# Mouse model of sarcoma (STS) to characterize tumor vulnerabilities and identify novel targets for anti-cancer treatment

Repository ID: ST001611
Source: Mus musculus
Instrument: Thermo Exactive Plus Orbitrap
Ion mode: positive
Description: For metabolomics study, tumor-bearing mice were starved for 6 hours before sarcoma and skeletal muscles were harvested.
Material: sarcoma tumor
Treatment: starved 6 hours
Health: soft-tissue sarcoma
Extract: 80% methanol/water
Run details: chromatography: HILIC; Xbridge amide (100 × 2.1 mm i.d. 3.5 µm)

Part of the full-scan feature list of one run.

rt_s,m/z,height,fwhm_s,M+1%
584,127.039,2.4e4,100,-
586,247.166,2.1e5,13,12
586,142.027,8.7e4,62,9
586,349.055,8.4e4,64,-
586,348.071,5.6e4,82,-
586,118.082,2.1e4,22,-
586,243.074,2.0e4,49,-
587,112.100,2.6e4,20,-
589,95.058,4.1e4,10,-
589,136.931,2.3e4,82,-
590,137.046,5.5e4,104,-
590,243.678,3.2e4,51,-
590,266.160,3.0e4,14,-
590,118.082,2.3e4,26,-
593,113.090,4.5e5,12,-
598,110.071,1.8e5,82,-
604,123.055,4.0e5,23,-
606,258.663,2.6e4,14,-
609,179.040,4.1e4,56,-
610,116.986,4.9e5,40,-
614,301.153,3.0e5,9,9
614,134.997,1.2e5,36,-
614,323.135,4.1e4,11,-
614,339.109,2.7e4,9,-
614,137.030,2.1e4,35,-
615,136.076,2.2e4,55,-
615,189.058,2.0e4,106,-
617,118.035,4.6e4,37,15
618,246.170,3.6e4,57,-
620,214.647,6.9e4,11,27
620,243.158,3.0e4,11,-
623,116.071,1.0e5,47,-
624,123.594,2.6e5,13,-
624,268.164,8.5e4,12,11
624,247.179,6.0e4,13,-
624,284.137,5.0e4,13,-
624,117.102,2.4e4,23,-
627,147.613,3.3e4,13,-
629,229.155,1.6e5,15,11
629,218.150,1.4e5,15,11
629,130.086,1.1e5,6,-
629,228.171,8.6e4,13,15
629,340.224,6.1e4,12,20
629,170.123,5.3e4,12,-
629,152.071,3.4e4,13,-
630,415.136,3.1e4,16,-
630,183.150,2.4e4,13,-
631,204.134,2.4e4,15,-
633,260.197,8.1e4,22,12
633,168.152,4.2e4,13,-
633,213.639,2.4e4,9,-
633,151.126,2.3e4,15,-
634,116.071,4.7e5,10,6
634,123.055,4.2e5,25,-
634,144.102,2.8e5,12,8
634,255.145,1.7e5,9,13
634,232.166,6.0e4,12,-
634,248.161,2.6e4,12,-
634,130.602,2.1e4,9,-
636,191.139,3.0e5,13,8
636,260.172,7.0e4,13,-
636,205.155,6.4e4,23,-
636,155.079,3.2e4,16,-
636,231.070,3.1e4,19,-
636,171.053,2.7e4,7,-
637,185.129,3.7e5,9,18
637,399.145,3.6e5,15,16
637,169.095,3.3e5,13,-
637,369.250,3.1e5,9,18
637,170.093,3.0e5,78,9
637,193.132,2.2e5,9,16
637,191.077,1.5e5,17,6
637,115.087,1.4e5,16,6
637,129.102,1.3e5,16,8
637,185.069,7.3e4,9,-
637,70.065,5.8e4,15,-
637,246.157,4.5e4,12,-
637,207.051,4.5e4,14,-
637,174.124,3.9e4,10,-
637,148.110,3.6e4,13,-
637,210.109,3.2e4,17,-
637,226.087,3.0e4,16,-
637,243.678,2.8e4,31,-
637,203.071,2.5e4,16,-
637,225.053,2.3e4,20,-
637,112.076,2.1e4,20,-
637,204.148,2.0e4,25,-
639,114.092,4.0e5,96,-
639,190.157,4.8e4,15,-
639,229.104,4.7e4,15,-
639,204.123,4.2e4,39,-
639,258.111,2.7e4,17,-
640,300.690,2.5e5,12,30
640,252.163,8.5e4,10,25
640,245.081,3.5e4,16,-
640,118.083,3.1e4,23,-
640,279.687,2.8e4,13,-
640,244.141,2.4e4,9,-
640,209.075,2.3e4,17,-
642,325.161,2.7e5,15,13
642,130.098,1.7e5,19,-
642,347.229,1.3e5,16,17
642,213.075,4.3e4,16,-
642,130.050,3.5e4,101,-
642,165.114,3.1e4,62,-
642,347.143,2.3e4,15,-
642,292.198,2.3e4,16,-
643,176.117,2.1e5,18,7
643,158.093,1.5e5,18,-
643,155.975,4.1e4,51,-
643,487.214,2.2e4,12,-
645,199.132,2.6e4,12,-
646,197.101,1.2e5,19,-
646,151.626,7.1e4,12,16
646,175.109,4.6e4,13,-
646,157.109,2.6e4,19,-
647,188.176,1.7e5,76,-
647,219.083,4.2e4,21,-
647,118.082,2.8e4,54,-
650,175.129,3.5e4,19,-
653,146.060,4.4e5,85,-
663,298.188,5.3e4,20,-
669,143.036,3.6e5,96,-
669,118.082,3.6e4,37,-
672,206.152,9.6e4,17,24
683,118.082,2.8e4,35,-
694,118.083,3.3e4,39,-
708,142.134,9.3e4,46,8
724,118.082,2.8e4,36,-
